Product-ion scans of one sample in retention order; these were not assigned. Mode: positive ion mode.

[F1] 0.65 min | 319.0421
- 80.9471;79
- 142.9375;561
- 187.0558;109
- 199.0929;262
- 206.1007;174
- 239.0688;55
- 239.0891;163
- 245.1113;50
- 259.0760;72
- 261.0931;60
- 287.0713;106
- 301.1148;55
- 319.0417;10000

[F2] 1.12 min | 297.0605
- 191.0757;414
- 217.0905;10000
- 225.1335;353
- 235.1015;1043
- 251.1013;523
- 279.0961;931
- 279.1304;642

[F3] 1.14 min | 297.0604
- 122.0703;262
- 182.0798;256
- 191.0762;387
- 217.0907;10000
- 225.1343;605
- 226.1172;338
- 233.0914;261
- 235.1014;1141
- 237.0858;214
- 251.1024;674
- 251.1386;286
- 252.0857;218
- 253.1159;240
- 261.1223;233
- 279.0965;1412
- 279.1319;1373

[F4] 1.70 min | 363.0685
- 86.0342;107
- 142.9373;117
- 243.1186;578
- 278.1117;173
- 283.1114;216
- 304.0921;77
- 317.1091;111
- 319.1269;54
- 345.1035;225
- 345.1419;125
- 363.0676;10000

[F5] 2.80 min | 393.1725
- 244.2122;134
- 305.1578;62
- 335.1657;86
- 347.1648;196
- 375.1135;60
- 375.1554;139
- 376.1365;102
- 393.1685;10000

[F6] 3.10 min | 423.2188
- 405.1679;61
- 423.2170;10000

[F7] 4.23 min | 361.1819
- 361.1451;10000
- 361.1803;2421

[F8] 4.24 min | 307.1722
- 164.0695;317
- 185.1353;10000
- 186.1386;825
- 198.0304;567
- 307.1712;8711

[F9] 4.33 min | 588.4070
- 588.4057;10000

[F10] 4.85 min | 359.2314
- 78.0375;204
- 85.0388;334
- 98.0561;214
- 98.9850;217
- 107.0849;511
- 119.8497;191
- 121.0373;194
- 121.1007;333
- 122.0954;583
- 131.1351;181
- 133.1006;999
- 135.0794;1242
- 137.0948;289
- 146.0952;220
- 149.0950;1566
- 160.1108;445
- 161.0955;1315
- 164.1061;1405
- 176.1057;663
- 178.1218;712
- 188.1060;343
- 196.1321;1384
- 205.1323;7345
- 223.1427;468
- 233.1278;598
- 251.1379;543
- 256.2256;5487
- 309.0844;190
- 312.1931;457
- 313.1428;322
- 331.1597;177
- 341.1087;417
- 341.1408;307
- 341.2165;530
- 342.2037;351
- 359.2359;10000

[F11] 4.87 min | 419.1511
- 347.2015;145
- 419.1492;10000

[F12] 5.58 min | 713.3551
- 55.0169;5611
- 72.0166;6465
- 86.0955;6997
- 89.0221;5972
- 116.0675;7073
- 177.0902;5903
- 271.1644;10000
- 459.4429;6486
- 544.2556;6757

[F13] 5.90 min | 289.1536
- 95.0848;435
- 97.0640;2059
- 108.0437;1141
- 122.0592;3257
- 124.0747;264
- 136.0745;327
- 138.0905;5713
- 140.1061;2759
- 150.0540;10000
- 152.0697;1289
- 155.1057;657
- 164.0696;4167
- 174.0904;370
- 187.1116;316
- 201.0899;267
- 202.1207;298
- 215.1055;448
- 215.1406;274
- 216.1008;424
- 227.1411;327
- 229.0423;420
- 229.0835;309
- 229.1197;743
- 229.1566;390
- 230.1162;1716
- 231.1363;269
- 243.1358;606
- 243.1716;337
- 244.1319;1558
- 247.0584;263
- 257.0707;1412
- 261.1575;384
- 271.0916;276
- 271.1288;684
- 271.1683;920
- 272.1265;3623

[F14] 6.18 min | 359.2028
- 287.1822;50
- 359.2019;10000

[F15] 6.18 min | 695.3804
- 86.0967;258
- 89.0590;295
- 101.0593;365
- 103.0386;240
- 127.8510;235
- 133.1011;281
- 145.0650;246
- 151.2001;276
- 159.0817;282
- 178.1225;249
- 231.1404;283
- 285.0806;347
- 332.2027;236
- 483.6916;261
- 497.8572;373
- 669.7301;253
- 695.3806;10000

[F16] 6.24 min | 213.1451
- 153.0902;174
- 156.1454;197
- 157.1003;334
- 171.0792;291
- 171.1153;280
- 185.0946;619
- 185.1311;460
- 195.0793;193
- 195.1131;193
- 213.1453;10000

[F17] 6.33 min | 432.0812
- 432.0804;10000
- 432.2667;421

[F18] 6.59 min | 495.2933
- 171.0748;6178
- 479.9930;10000
- 480.9935;6594

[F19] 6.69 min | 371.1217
- 72.0801;64
- 359.9985;99
- 371.1207;10000

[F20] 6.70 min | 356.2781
- 355.0531;3281
- 355.1066;2118
- 356.0523;10000
- 356.1118;4180
- 356.1824;1069
- 356.2194;1740
- 356.2572;2869
- 356.2804;2820

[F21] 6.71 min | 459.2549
- 387.2329;2190
- 459.2532;10000

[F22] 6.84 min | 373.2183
- 102.1259;76
- 135.1164;72
- 161.0591;76
- 181.1181;72
- 217.1034;632
- 245.9523;3242
- 301.1949;139
- 341.0987;108
- 341.1403;108
- 355.1526;99
- 355.1891;154
- 359.9943;114
- 373.2214;10000

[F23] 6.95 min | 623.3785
- 373.2094;2908
- 481.2549;309
- 498.2926;10000
- 623.3692;2881

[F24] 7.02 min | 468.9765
- 169.0123;579
- 174.0666;1234
- 175.0742;535
- 176.0777;51
- 186.0149;174
- 300.9703;102
- 324.0609;56
- 326.9499;120
- 342.0714;112
- 468.9753;10000

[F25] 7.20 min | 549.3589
- 487.3244;96
- 549.3593;10000

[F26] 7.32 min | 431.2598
- 431.2579;10000

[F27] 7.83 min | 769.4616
- 184.0731;85
- 203.9120;84
- 307.3310;82
- 520.5089;116
- 523.3314;389
- 635.3199;86
- 655.3956;84
- 673.4112;236
- 674.4120;191
- 691.4288;1081
- 692.4312;656
- 709.4379;3972
- 710.4412;3108
- 711.4357;135
- 751.4468;679
- 752.4431;371
- 769.4584;10000

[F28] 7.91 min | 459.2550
- 89.0594;10000
- 121.1007;8802
- 149.0954;9741
- 442.1826;9056

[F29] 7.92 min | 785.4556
- 59.0105;414
- 59.9033;370
- 76.8737;468
- 104.1205;434
- 121.0995;459
- 122.1485;463
- 133.1003;445
- 147.9139;375
- 161.0950;608
- 163.1115;417
- 200.2365;700
- 247.9151;390
- 303.2223;406
- 311.3163;495
- 314.7090;431
- 316.3622;421
- 348.6599;480
- 380.3448;463
- 458.5090;415
- 495.7707;426
- 499.4318;442
- 509.9190;453
- 578.4014;387
- 689.4030;999
- 707.4218;3418
- 725.4322;9331
- 767.4357;1450
- 775.0653;471
- 785.4575;10000

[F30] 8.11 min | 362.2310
- 63.9823;228
- 66.9100;217
- 79.9343;226
- 84.9875;228
- 88.0391;523
- 91.0540;399
- 105.0696;432
- 117.8971;222
- 129.0694;598
- 130.9735;231
- 132.0798;255
- 133.0640;273
- 135.1167;410
- 157.0651;255
- 174.0905;3413
- 175.0745;595
- 192.1009;9067
- 210.1115;10000
- 343.0179;475
- 344.2205;2238
- 347.1295;213
- 362.2362;5625

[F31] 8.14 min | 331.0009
- 98.9833;10000
- 100.9875;294
- 116.9939;288
- 174.9910;818
- 176.9880;1554

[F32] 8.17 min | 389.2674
- 95.0848;445
- 97.0641;3423
- 109.0641;3359
- 121.0639;487
- 123.0797;768
- 159.1160;562
- 175.1108;468
- 177.1264;859
- 185.1318;385
- 203.1419;407
- 211.1469;530
- 213.1628;396
- 225.1624;422
- 227.1421;474
- 229.1579;732
- 239.1778;409
- 243.1736;446
- 245.1893;424
- 257.1890;685
- 263.1994;504
- 275.2000;564
- 289.2159;432
- 295.2038;385
- 307.2417;445
- 311.1999;579
- 315.1327;823
- 317.2245;631
- 325.2516;1022
- 335.2352;4744
- 336.2387;573
- 353.2458;7178
- 354.2491;892
- 371.2192;412
- 371.2563;10000
- 372.2590;1129
- 389.2706;5229

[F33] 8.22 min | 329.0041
- 98.9834;10000
- 116.9938;398
- 161.0233;320
- 174.9911;1820
- 176.9881;912
- 269.1530;260
- 283.1680;285
- 283.2065;253
- 311.1662;418
- 311.2044;1348

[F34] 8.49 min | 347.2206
- 95.0849;759
- 107.0848;547
- 109.1004;554
- 117.0541;632
- 121.1002;822
- 147.1161;619
- 157.1004;573
- 159.1158;702
- 161.0951;612
- 165.0899;1071
- 171.1156;733
- 203.1052;821
- 213.1268;627
- 213.1627;1461
- 227.1784;1201
- 237.1635;728
- 251.1778;1034
- 255.1388;612
- 255.1728;1699
- 257.1517;778
- 269.1884;2727
- 273.1832;839
- 287.1638;922
- 287.1994;877
- 297.1825;1250
- 301.1779;614
- 301.2133;1000
- 311.1969;831
- 315.1576;712
- 315.1933;10000
- 317.2092;7886
- 329.1523;722
- 329.1714;547
- 329.2075;1965
- 329.2436;1137
- 347.2172;9868

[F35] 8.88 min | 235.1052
- 111.0528;2004
- 151.0381;5220
- 152.0414;304
- 235.1048;10000

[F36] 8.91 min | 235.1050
- 111.0528;1667
- 151.0380;4561
- 152.0413;194
- 235.1048;10000

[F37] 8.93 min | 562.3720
- 86.0957;315
- 104.1061;10000
- 132.1010;3669
- 178.1062;925
- 562.3742;8213

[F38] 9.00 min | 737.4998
- 184.0719;51
- 737.4971;10000

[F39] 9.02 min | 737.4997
- 737.4976;10000

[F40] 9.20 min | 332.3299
- 91.0538;170
- 119.0847;7754
- 136.1110;243
- 212.2362;2238
- 214.2516;283
- 240.2677;304
- 332.3314;10000

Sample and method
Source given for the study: environmental samples
Acquired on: LTQ Orbitrap Elite
Study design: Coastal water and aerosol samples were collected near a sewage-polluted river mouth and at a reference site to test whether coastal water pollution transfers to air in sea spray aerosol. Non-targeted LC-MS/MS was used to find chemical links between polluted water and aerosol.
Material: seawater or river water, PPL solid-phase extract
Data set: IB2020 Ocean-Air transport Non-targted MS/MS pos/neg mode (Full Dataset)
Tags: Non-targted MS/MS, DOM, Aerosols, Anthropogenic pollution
